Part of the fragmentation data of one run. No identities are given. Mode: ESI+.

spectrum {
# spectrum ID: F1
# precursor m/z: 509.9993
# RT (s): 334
279.8879(16)
320.8790(14)
340.9183(10)
353.8720(15)
428.8284(13)
432.9531(11)
439.3158(17)
453.9520(14)
480.4998(19)
498.4952(71)
501.7995(18)
502.6638(11)
507.5002(100)
508.0034(38)
}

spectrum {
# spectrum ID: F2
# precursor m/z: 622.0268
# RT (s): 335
254.9420(8)
287.9556(8)
288.9361(10)
359.3993(10)
380.8571(9)
399.3515(11)
410.8437(8)
448.8414(10)
470.8033(11)
491.2959(8)
507.4585(10)
539.4634(12)
595.4064(8)
622.0234(100)
}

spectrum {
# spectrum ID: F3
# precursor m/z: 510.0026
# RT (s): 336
247.9248(23)
250.9254(28)
257.2572(30)
337.8806(29)
438.8307(35)
451.4863(51)
454.9383(25)
464.0193(38)
470.9384(38)
488.8928(27)
498.4943(100)
499.0107(25)
499.4994(38)
507.5124(80)
}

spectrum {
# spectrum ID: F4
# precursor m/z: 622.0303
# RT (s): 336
228.9114(12)
250.9164(11)
284.8679(12)
312.9286(11)
340.4047(10)
407.0802(11)
439.8354(11)
457.9707(11)
459.3159(13)
473.8807(13)
487.2798(11)
563.7802(15)
569.2721(12)
622.0309(100)
}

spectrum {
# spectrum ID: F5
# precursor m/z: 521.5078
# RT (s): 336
245.1134(18)
329.9890(18)
339.8839(24)
368.1360(22)
428.8411(20)
463.9725(22)
466.8163(19)
480.4725(23)
498.4908(100)
498.9869(21)
507.4973(85)
507.6573(23)
508.4942(28)
516.5276(26)
}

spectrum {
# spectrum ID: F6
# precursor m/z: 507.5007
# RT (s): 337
208.1277(14)
208.9732(20)
247.9443(15)
309.9692(16)
340.9208(25)
361.8647(18)
397.3501(22)
398.8514(21)
433.9633(14)
489.4705(27)
498.4958(100)
498.5695(20)
499.4917(16)
507.4954(98)
}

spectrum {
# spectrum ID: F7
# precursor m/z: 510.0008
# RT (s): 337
229.9173(19)
321.9290(20)
324.8993(18)
368.8714(21)
421.1506(20)
427.9706(24)
442.4875(21)
452.9533(19)
454.9316(23)
478.8030(31)
490.1419(29)
498.5028(58)
507.5014(100)
508.4962(20)
}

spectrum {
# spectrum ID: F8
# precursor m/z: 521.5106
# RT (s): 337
175.9893(39)
244.9272(34)
277.9239(39)
277.9578(37)
293.3265(38)
349.8976(40)
407.3495(32)
465.3461(33)
480.4719(38)
498.4911(59)
498.9839(41)
500.4878(38)
507.5025(100)
508.0004(33)
}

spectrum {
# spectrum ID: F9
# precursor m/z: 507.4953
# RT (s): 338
242.9122(29)
255.8938(31)
331.8748(23)
336.8123(32)
339.9326(25)
342.8651(21)
342.9119(22)
352.8628(23)
429.8340(38)
431.8899(30)
432.4771(21)
468.9391(26)
492.8697(27)
498.4925(100)
}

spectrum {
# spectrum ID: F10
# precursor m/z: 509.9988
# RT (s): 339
95.0095(19)
228.9066(14)
229.9234(15)
292.8945(14)
300.8686(14)
360.8378(14)
433.9571(15)
435.8529(14)
451.4800(27)
498.4867(32)
499.5049(23)
507.4990(100)
507.9911(22)
508.4876(19)
}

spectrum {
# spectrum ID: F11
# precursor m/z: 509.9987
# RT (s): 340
167.9329(17)
228.9166(19)
263.8744(19)
330.9369(18)
439.7962(23)
442.9976(24)
449.9760(25)
484.9296(28)
490.0023(18)
498.4958(60)
499.0006(18)
505.7893(21)
507.4979(100)
507.9896(20)
}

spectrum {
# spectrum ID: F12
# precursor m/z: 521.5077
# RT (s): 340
220.8797(25)
310.9084(30)
330.9624(23)
346.8793(28)
376.3783(25)
395.4766(31)
441.3355(32)
448.5135(25)
451.4843(38)
498.4959(89)
498.9959(42)
507.4947(100)
508.0003(70)
516.5234(23)
}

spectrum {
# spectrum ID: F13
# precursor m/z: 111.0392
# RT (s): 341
77.9975(18)
79.0184(22)
87.0048(21)
88.0236(100)
96.0115(20)
}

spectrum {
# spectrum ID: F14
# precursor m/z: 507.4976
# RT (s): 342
318.8752(21)
323.8801(20)
329.8784(21)
368.8753(32)
407.8405(24)
430.8326(20)
444.9327(24)
451.8179(20)
466.8340(37)
480.4792(22)
488.9903(22)
498.4839(27)
500.5241(21)
507.4939(100)
}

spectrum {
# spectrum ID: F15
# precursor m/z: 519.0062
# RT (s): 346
321.9460(11)
348.8670(12)
404.9834(11)
423.8203(12)
425.1441(12)
451.8048(16)
465.8239(17)
470.9767(12)
480.4932(13)
498.4948(55)
507.4993(100)
507.9914(18)
510.1593(14)
519.0070(13)
}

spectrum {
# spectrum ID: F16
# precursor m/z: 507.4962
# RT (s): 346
168.9765(14)
263.9043(10)
314.3352(14)
318.9804(12)
321.9725(12)
360.8662(12)
451.4797(24)
454.0077(13)
470.8014(12)
485.5009(13)
489.4830(11)
492.9737(17)
498.5011(29)
507.4950(100)
}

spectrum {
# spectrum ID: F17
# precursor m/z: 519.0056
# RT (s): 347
89.0608(10)
292.9830(11)
326.9457(11)
331.8510(15)
353.8021(17)
390.3606(14)
455.9839(11)
458.8071(9)
498.4846(21)
499.0141(13)
507.4989(100)
508.5122(25)
511.0183(11)
516.5055(27)
}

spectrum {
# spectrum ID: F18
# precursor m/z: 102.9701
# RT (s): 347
81.0140(47)
84.9531(48)
84.9647(40)
88.0241(92)
97.0282(92)
102.9714(100)
}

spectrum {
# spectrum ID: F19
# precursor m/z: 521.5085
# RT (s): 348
248.9162(20)
302.9774(24)
342.9160(21)
349.9070(17)
430.8367(17)
433.9390(23)
484.7986(19)
498.5004(57)
498.5935(26)
499.5090(21)
507.5005(100)
508.0059(29)
508.4943(17)
516.5168(30)
}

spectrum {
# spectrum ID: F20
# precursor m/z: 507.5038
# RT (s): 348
132.1037(66)
275.9894(67)
308.9058(66)
339.9777(71)
340.9375(62)
369.8825(67)
377.8885(73)
395.4882(70)
468.7832(66)
470.7948(88)
478.8408(62)
495.8299(81)
498.4958(100)
498.9963(83)
}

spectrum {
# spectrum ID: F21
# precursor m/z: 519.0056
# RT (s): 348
253.9123(24)
375.8695(18)
404.4817(31)
451.4940(23)
454.9392(19)
464.1490(23)
493.0352(25)
498.5002(95)
500.7916(31)
507.4941(100)
508.0010(43)
508.5530(19)
516.5038(45)
519.0083(23)
}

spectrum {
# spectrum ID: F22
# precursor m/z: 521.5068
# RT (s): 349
359.8887(26)
362.8404(25)
379.8300(30)
397.3453(22)
404.4965(24)
442.4821(22)
454.9274(35)
496.8077(27)
498.4981(76)
507.5032(100)
509.0046(31)
516.4958(27)
517.5041(23)
519.0062(28)
}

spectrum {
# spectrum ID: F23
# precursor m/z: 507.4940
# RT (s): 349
209.0259(10)
291.8847(9)
338.8392(8)
371.1598(10)
378.8713(8)
389.8818(12)
416.8193(8)
446.9150(8)
451.6617(11)
482.9712(8)
488.8091(8)
498.6534(9)
504.8560(8)
507.5005(100)
}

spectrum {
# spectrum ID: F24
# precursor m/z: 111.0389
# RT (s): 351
80.0381(13)
88.0233(100)
92.9473(69)
}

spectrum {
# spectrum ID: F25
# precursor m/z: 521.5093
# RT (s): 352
184.1279(12)
299.8502(13)
349.9133(12)
388.1632(15)
443.4990(11)
460.9933(13)
491.2362(13)
498.4950(34)
498.5467(16)
498.9989(17)
507.4991(100)
510.4958(12)
511.0139(19)
516.5029(27)
}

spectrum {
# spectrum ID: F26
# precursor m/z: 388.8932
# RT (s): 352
149.0210(34)
267.1010(29)
292.8962(23)
310.9105(36)
329.8820(23)
334.8702(33)
336.0958(32)
336.9027(30)
350.8592(31)
352.8617(24)
368.8740(26)
370.8767(100)
372.8889(32)
388.8923(30)
}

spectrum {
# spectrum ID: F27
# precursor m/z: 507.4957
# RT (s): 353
240.0173(25)
323.8403(26)
337.1149(27)
339.3947(23)
344.3624(40)
390.8692(27)
403.4512(31)
441.5132(29)
451.4923(47)
480.4841(30)
498.5026(82)
499.0004(30)
502.5998(25)
507.4963(100)
}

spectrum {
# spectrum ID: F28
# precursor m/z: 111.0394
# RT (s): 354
79.0199(57)
88.0224(100)
90.9874(33)
91.0301(37)
92.1277(15)
96.0086(46)
99.0143(97)
}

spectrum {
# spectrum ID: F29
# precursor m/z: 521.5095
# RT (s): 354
362.9224(24)
387.8398(37)
395.4811(24)
451.4987(33)
497.9818(27)
498.4971(100)
498.6027(25)
499.0024(44)
501.0337(27)
503.3074(31)
507.5000(98)
507.9703(30)
508.1424(36)
511.0386(45)
}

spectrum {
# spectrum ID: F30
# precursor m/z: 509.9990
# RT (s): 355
95.0114(24)
282.8380(30)
322.9284(31)
337.0992(23)
395.4881(24)
412.9359(27)
418.8610(25)
459.8535(27)
470.4893(25)
474.5165(37)
481.9745(27)
498.4977(44)
498.6584(28)
507.5013(100)
}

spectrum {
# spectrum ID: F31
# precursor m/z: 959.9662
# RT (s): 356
465.4919(16)
592.7430(13)
675.0134(12)
727.0544(11)
800.7185(12)
821.1599(10)
839.6019(11)
841.6678(14)
868.6575(11)
932.6620(11)
941.0014(11)
941.1339(12)
957.9467(11)
959.9583(100)
}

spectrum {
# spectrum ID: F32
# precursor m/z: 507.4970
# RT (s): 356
241.9405(20)
317.9500(20)
339.9080(20)
373.0014(19)
392.8554(19)
395.4684(31)
400.3653(24)
430.9635(19)
451.4947(20)
458.9915(22)
489.4846(20)
497.8248(23)
498.4878(60)
507.4987(100)
}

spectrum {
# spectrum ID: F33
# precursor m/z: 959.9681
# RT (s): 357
387.4758(13)
422.2629(17)
440.8143(11)
469.0349(10)
480.4755(13)
574.7026(16)
585.7413(21)
629.7046(11)
666.7366(10)
724.7030(11)
782.9841(20)
819.7611(10)
957.9930(29)
959.9640(100)
}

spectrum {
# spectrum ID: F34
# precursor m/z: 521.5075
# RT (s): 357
95.0124(29)
259.8497(28)
293.8722(28)
352.9745(34)
387.8429(50)
411.8077(24)
412.7582(26)
493.8100(27)
498.4958(50)
507.4930(100)
508.0054(31)
508.4990(54)
516.5197(48)
517.0107(25)
}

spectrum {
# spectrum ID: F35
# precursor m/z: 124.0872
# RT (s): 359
88.9514(100)
120.0326(92)
}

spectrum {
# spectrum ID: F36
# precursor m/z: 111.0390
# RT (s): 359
88.0222(100)
99.0169(19)
99.9979(4)
102.0633(4)
}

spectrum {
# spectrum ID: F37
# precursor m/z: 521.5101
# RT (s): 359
204.9725(13)
235.9822(14)
299.8991(13)
310.8543(12)
404.4976(11)
408.2888(12)
498.4923(29)
499.4913(12)
507.4944(100)
508.9990(25)
509.9973(17)
516.5250(15)
517.0018(18)
519.5165(12)
}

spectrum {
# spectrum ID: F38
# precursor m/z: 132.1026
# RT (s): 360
86.0978(85)
113.9637(100)
126.9539(29)
132.0989(72)
}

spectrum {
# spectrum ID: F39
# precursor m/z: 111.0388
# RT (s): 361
87.0046(86)
88.0206(98)
97.0279(69)
97.1288(15)
109.0387(100)
}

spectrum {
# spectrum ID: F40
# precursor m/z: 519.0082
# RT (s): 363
229.9304(20)
247.9359(15)
258.9967(16)
342.9425(14)
384.9879(18)
454.9277(19)
478.9781(13)
488.8185(17)
498.4905(48)
506.7741(16)
507.4992(100)
508.0041(45)
511.5088(16)
519.0029(16)
}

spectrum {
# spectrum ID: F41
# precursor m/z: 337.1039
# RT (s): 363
125.0171(2)
238.1656(11)
272.8896(10)
285.8944(6)
290.9654(11)
300.1885(10)
308.9038(12)
320.9692(13)
330.3731(9)
335.2158(15)
337.1052(100)
}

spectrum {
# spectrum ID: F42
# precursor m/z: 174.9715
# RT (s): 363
155.9801(15)
156.9606(28)
157.9579(15)
174.9738(100)
}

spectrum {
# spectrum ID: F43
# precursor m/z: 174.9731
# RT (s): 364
105.0314(71)
133.9263(12)
141.0904(62)
145.9542(98)
146.9485(77)
151.9439(50)
156.9609(100)
}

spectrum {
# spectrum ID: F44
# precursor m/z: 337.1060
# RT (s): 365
95.0879(21)
105.0164(13)
145.1016(12)
213.0881(8)
277.9088(11)
290.9018(16)
291.1497(10)
299.0028(8)
310.7996(8)
319.8961(13)
328.9198(8)
331.2212(12)
335.2953(11)
337.1091(100)
}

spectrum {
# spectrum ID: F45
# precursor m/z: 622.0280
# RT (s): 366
267.9406(10)
290.9278(13)
335.8121(9)
350.8719(10)
351.9608(10)
393.9615(12)
413.3099(11)
437.8463(9)
494.3019(12)
559.4175(13)
572.7499(9)
599.9545(10)
605.4540(9)
622.0314(100)
}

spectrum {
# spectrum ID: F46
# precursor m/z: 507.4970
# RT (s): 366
172.9980(14)
321.9349(20)
331.8847(13)
382.8080(14)
414.9780(23)
420.4169(14)
451.4921(14)
458.3621(15)
472.8258(13)
480.8751(12)
497.9784(16)
498.4963(28)
498.9914(21)
507.5011(100)
}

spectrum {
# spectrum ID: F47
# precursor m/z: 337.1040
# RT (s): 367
250.9468(60)
251.8533(89)
256.9735(71)
275.8602(100)
283.8408(40)
296.1476(48)
299.1691(58)
306.9048(96)
}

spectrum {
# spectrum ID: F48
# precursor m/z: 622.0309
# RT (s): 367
274.9277(10)
351.9766(13)
394.8283(8)
455.4026(13)
459.8313(10)
498.3342(8)
507.3187(9)
516.8200(9)
525.8348(10)
540.0054(18)
545.8823(11)
559.7587(8)
607.3454(13)
622.0270(100)
}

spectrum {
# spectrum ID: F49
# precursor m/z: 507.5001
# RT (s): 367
287.8995(22)
304.1186(20)
307.2589(24)
342.9201(21)
412.8773(24)
432.8520(21)
467.8144(22)
471.1127(18)
480.4673(30)
492.8172(20)
498.4871(43)
498.5151(28)
498.5588(19)
507.5013(100)
}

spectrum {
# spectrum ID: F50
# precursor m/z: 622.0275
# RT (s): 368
164.9679(11)
227.9233(10)
247.9301(11)
329.8844(11)
356.8346(11)
386.8867(10)
394.8046(11)
411.8864(10)
421.0084(13)
455.9700(10)
476.0043(12)
532.3034(11)
617.5569(10)
622.0286(100)
}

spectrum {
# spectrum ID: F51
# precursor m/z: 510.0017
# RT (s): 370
134.0124(31)
244.9428(29)
284.8967(46)
399.1439(30)
416.4472(29)
425.8255(31)
433.9389(37)
448.8603(29)
465.1670(50)
498.4925(100)
498.9963(41)
499.4854(31)
507.4933(90)
508.4865(31)
}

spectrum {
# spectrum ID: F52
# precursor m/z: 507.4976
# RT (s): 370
95.0122(29)
250.9427(28)
254.9219(27)
302.8635(27)
333.3409(28)
365.4062(26)
389.3948(24)
443.0890(23)
462.8510(22)
470.3077(22)
480.2225(25)
498.4999(100)
498.9932(34)
507.4946(63)
}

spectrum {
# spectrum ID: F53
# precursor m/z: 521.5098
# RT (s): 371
90.9828(19)
102.0955(24)
357.8703(18)
359.8083(19)
450.8798(19)
450.9315(25)
451.4913(19)
471.8138(16)
497.8805(18)
498.4955(52)
499.5069(16)
507.2894(17)
507.5034(100)
519.0852(18)
}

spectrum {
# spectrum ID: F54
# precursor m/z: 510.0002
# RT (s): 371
164.9332(28)
229.9236(25)
297.9875(34)
346.8653(25)
350.8490(34)
358.8620(31)
401.9569(36)
434.7709(31)
453.9452(50)
494.3110(30)
498.4940(100)
506.8366(25)
507.5054(91)
508.0053(47)
}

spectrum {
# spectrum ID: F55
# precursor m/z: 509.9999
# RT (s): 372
172.0077(33)
263.0830(17)
319.9028(19)
342.9272(18)
371.9733(25)
372.8731(21)
377.4649(33)
377.8849(18)
426.8376(25)
429.9941(17)
446.8632(17)
454.9588(18)
474.8308(16)
507.5083(100)
}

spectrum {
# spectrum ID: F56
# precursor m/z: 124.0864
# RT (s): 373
83.0618(24)
124.0878(100)
}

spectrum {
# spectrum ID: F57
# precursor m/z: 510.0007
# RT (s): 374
229.9181(17)
280.9422(26)
351.9656(25)
371.9240(25)
401.9587(18)
433.9471(18)
447.2811(18)
463.7935(19)
470.9685(23)
480.4843(17)
494.7778(24)
498.4889(23)
500.5107(25)
507.5042(100)
}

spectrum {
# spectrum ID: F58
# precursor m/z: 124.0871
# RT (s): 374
93.9825(21)
124.0863(100)
}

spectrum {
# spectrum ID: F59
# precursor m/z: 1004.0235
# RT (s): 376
183.1091(49)
611.7291(29)
707.6717(24)
728.6459(25)
748.1437(30)
779.1381(24)
795.6512(28)
835.6678(23)
870.1481(29)
936.9194(36)
943.9813(66)
944.0319(33)
945.0276(100)
946.6942(31)
}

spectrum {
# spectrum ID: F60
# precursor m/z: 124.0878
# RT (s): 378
91.0229(19)
124.0851(100)
}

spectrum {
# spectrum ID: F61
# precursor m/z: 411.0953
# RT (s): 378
254.9124(25)
295.2031(21)
333.0304(31)
334.7935(32)
334.8573(19)
335.9467(11)
336.8835(24)
355.3712(12)
379.0382(20)
391.9578(15)
394.8501(18)
404.8937(19)
408.0453(19)
411.0919(100)
}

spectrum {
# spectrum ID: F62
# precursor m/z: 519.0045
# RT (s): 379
176.9579(13)
248.9183(12)
412.8125(17)
425.8334(15)
475.9876(14)
480.4892(26)
498.4919(47)
498.7030(12)
498.9979(17)
499.5017(12)
502.3042(16)
507.4964(100)
507.9987(20)
516.9999(23)
}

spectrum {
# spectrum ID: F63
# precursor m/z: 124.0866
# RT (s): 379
88.9533(26)
124.0881(100)
}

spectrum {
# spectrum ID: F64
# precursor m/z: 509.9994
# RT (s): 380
247.9247(20)
342.9173(16)
380.9118(14)
393.8880(14)
430.9280(15)
441.0047(16)
451.4768(15)
466.8137(16)
467.6678(17)
498.4881(18)
498.5349(14)
499.5029(15)
502.9068(19)
507.4955(100)
}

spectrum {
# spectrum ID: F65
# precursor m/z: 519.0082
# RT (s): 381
173.0726(14)
361.3755(21)
372.8610(24)
396.7890(20)
442.9922(16)
451.4783(15)
456.8880(17)
498.5006(76)
499.0094(14)
507.4944(100)
507.9912(14)
510.0164(13)
510.0668(22)
516.5194(18)
}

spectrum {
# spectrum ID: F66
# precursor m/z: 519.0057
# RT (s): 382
185.9567(19)
340.2652(17)
345.3612(19)
430.3382(17)
443.0009(17)
445.8751(17)
453.9510(30)
498.4881(88)
498.9814(17)
507.4942(100)
507.6205(20)
507.9971(22)
516.5018(22)
516.9457(18)
}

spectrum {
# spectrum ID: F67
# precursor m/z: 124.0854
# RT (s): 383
123.0549(7)
124.0362(21)
124.0879(100)
}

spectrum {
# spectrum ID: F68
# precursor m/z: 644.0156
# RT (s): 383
392.3113(21)
413.3060(24)
447.7374(14)
450.8172(15)
468.3140(16)
496.7516(13)
497.8104(20)
511.7780(16)
526.7406(16)
588.7783(14)
595.7449(28)
601.4863(15)
611.7947(14)
644.0099(100)
}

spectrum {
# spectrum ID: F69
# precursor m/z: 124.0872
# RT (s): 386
123.0556(19)
123.0774(14)
124.0364(20)
124.0911(100)
124.1354(4)
}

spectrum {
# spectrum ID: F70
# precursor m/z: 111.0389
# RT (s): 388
74.9293(27)
79.0167(43)
88.0259(100)
91.0262(49)
97.0285(14)
99.0100(46)
106.0153(61)
}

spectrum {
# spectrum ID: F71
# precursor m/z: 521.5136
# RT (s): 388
170.9727(22)
175.9916(21)
258.9539(18)
273.8832(21)
300.1562(24)
312.8260(19)
353.8349(17)
453.9573(26)
497.3122(20)
498.4893(84)
506.2856(21)
507.4978(100)
516.5051(52)
520.0038(20)
}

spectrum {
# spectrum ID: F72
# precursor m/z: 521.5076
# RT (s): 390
236.9617(10)
249.9014(15)
289.9385(10)
319.3162(11)
367.7598(11)
393.9049(11)
427.3362(10)
462.7812(11)
480.4849(9)
498.4976(46)
498.9870(21)
507.4944(100)
508.5192(12)
516.5048(10)
}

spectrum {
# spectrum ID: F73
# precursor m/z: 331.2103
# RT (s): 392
233.8950(53)
270.1336(21)
294.8908(22)
296.1418(4)
301.8983(29)
313.2104(22)
314.8582(30)
329.1996(13)
331.2118(100)
}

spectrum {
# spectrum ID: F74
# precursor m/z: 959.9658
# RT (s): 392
297.9187(11)
399.3031(12)
529.8265(11)
596.7041(15)
693.7950(10)
703.8937(15)
710.2228(14)
715.0184(10)
802.1502(12)
816.1222(12)
839.3798(15)
885.6498(12)
957.9997(15)
959.9662(100)
}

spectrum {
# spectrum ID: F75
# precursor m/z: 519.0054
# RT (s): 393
339.9419(27)
390.8805(47)
395.4810(29)
451.9666(27)
492.7915(31)
498.1844(30)
498.4885(58)
498.5236(46)
499.5044(27)
504.1437(26)
507.4930(100)
508.0196(54)
508.4851(42)
512.5057(35)
}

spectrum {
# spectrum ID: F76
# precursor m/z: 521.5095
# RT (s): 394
173.9881(20)
179.0925(14)
285.8261(13)
299.9316(16)
302.3768(19)
302.8958(16)
432.9572(14)
480.9983(17)
498.4933(48)
498.9988(21)
507.4976(100)
508.0122(14)
514.8395(15)
516.4964(14)
}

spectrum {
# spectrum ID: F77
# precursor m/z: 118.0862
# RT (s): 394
100.0241(18)
118.0875(100)
}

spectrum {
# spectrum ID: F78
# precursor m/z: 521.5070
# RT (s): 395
172.9816(40)
225.9013(46)
297.9280(31)
325.3254(44)
341.9044(32)
359.3647(31)
395.4825(54)
442.4774(38)
451.5049(30)
498.4926(100)
500.4921(33)
507.4861(67)
516.5110(54)
519.0106(61)
}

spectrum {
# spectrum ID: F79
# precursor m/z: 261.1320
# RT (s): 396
125.0935(19)
211.9609(16)
218.9039(20)
239.9962(28)
250.9744(19)
261.1281(100)
}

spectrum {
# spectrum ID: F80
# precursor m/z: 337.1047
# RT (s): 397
151.0920(15)
190.9935(15)
248.8277(12)
280.9102(25)
308.9268(10)
310.9324(17)
326.9182(16)
337.1027(100)
}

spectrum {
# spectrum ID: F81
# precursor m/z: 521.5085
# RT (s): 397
166.0320(25)
177.9872(33)
329.8150(44)
341.3605(38)
396.8430(34)
417.8924(24)
454.9415(25)
483.0667(26)
498.4856(99)
500.5043(24)
507.5050(100)
507.9934(62)
508.0691(37)
511.4607(28)
}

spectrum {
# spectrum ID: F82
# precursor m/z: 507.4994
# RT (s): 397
269.0930(17)
286.0011(16)
304.8762(32)
321.9014(19)
331.3804(23)
336.9073(20)
357.9557(21)
415.4368(21)
428.8266(27)
433.9443(17)
438.9017(24)
454.9184(21)
493.0052(19)
507.4980(100)
}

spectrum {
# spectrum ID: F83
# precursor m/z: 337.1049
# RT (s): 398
87.0442(16)
139.0401(17)
151.9804(19)
216.0892(12)
250.9730(16)
289.0693(9)
295.0438(11)
302.8701(15)
308.9045(16)
316.8921(6)
320.0736(11)
320.1302(9)
320.9440(11)
337.1098(100)
}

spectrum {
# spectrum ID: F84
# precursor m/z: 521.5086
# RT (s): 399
229.9282(28)
303.8472(37)
307.3636(36)
346.8148(25)
400.3519(36)
434.9388(36)
437.3206(26)
480.9863(25)
498.4978(100)
507.0012(29)
507.5047(82)
508.0129(40)
516.5014(57)
518.9888(31)
}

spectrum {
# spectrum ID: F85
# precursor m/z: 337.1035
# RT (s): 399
139.0379(13)
211.0590(9)
252.1599(19)
280.8966(10)
297.8969(12)
318.9733(11)
318.9933(14)
319.0629(12)
320.8996(27)
328.8943(16)
335.2022(14)
335.2427(11)
337.1040(100)
}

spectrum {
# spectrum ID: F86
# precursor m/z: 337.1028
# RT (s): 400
239.1019(10)
254.8709(11)
278.0995(12)
317.2012(11)
319.3012(10)
335.2545(11)
335.3016(11)
337.1045(100)
}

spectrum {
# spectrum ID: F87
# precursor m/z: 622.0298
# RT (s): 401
185.9431(22)
229.9260(21)
243.9467(16)
262.9183(22)
285.9456(16)
324.3476(20)
400.3723(19)
420.8503(19)
457.9910(18)
507.3011(17)
540.0115(18)
603.2015(21)
619.4272(27)
622.0234(100)
}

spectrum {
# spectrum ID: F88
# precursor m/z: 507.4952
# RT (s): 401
237.9450(30)
264.8453(27)
352.8684(17)
366.1577(18)
379.4658(37)
391.8551(42)
397.3514(30)
410.8744(25)
448.7416(18)
454.9399(16)
487.8383(29)
498.4911(47)
501.8673(19)
507.4970(100)
}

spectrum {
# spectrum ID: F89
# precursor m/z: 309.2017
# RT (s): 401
117.0897(64)
166.0665(100)
176.8961(70)
221.0355(23)
272.8850(72)
273.0250(27)
307.0769(21)
307.2278(47)
}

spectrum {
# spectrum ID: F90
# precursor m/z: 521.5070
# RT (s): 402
186.0366(23)
228.9124(40)
353.8246(24)
366.8673(24)
395.4866(48)
402.2205(27)
435.8154(22)
474.5178(25)
475.4949(24)
490.8639(30)
498.5019(54)
498.9886(25)
507.4973(100)
508.0146(39)
}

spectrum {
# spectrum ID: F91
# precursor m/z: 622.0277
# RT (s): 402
369.8806(75)
381.8474(100)
389.8525(71)
393.3347(76)
399.8499(89)
408.0940(85)
454.8304(82)
455.8962(78)
504.8207(71)
514.7621(74)
540.0168(77)
542.1072(95)
563.3076(93)
614.9451(67)
}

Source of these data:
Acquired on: maXis
Method: C18 reverse phase, ESI positive, maXis
Run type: blank
Data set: Shiseido skin samples
Tags: skin, beauty products
Repository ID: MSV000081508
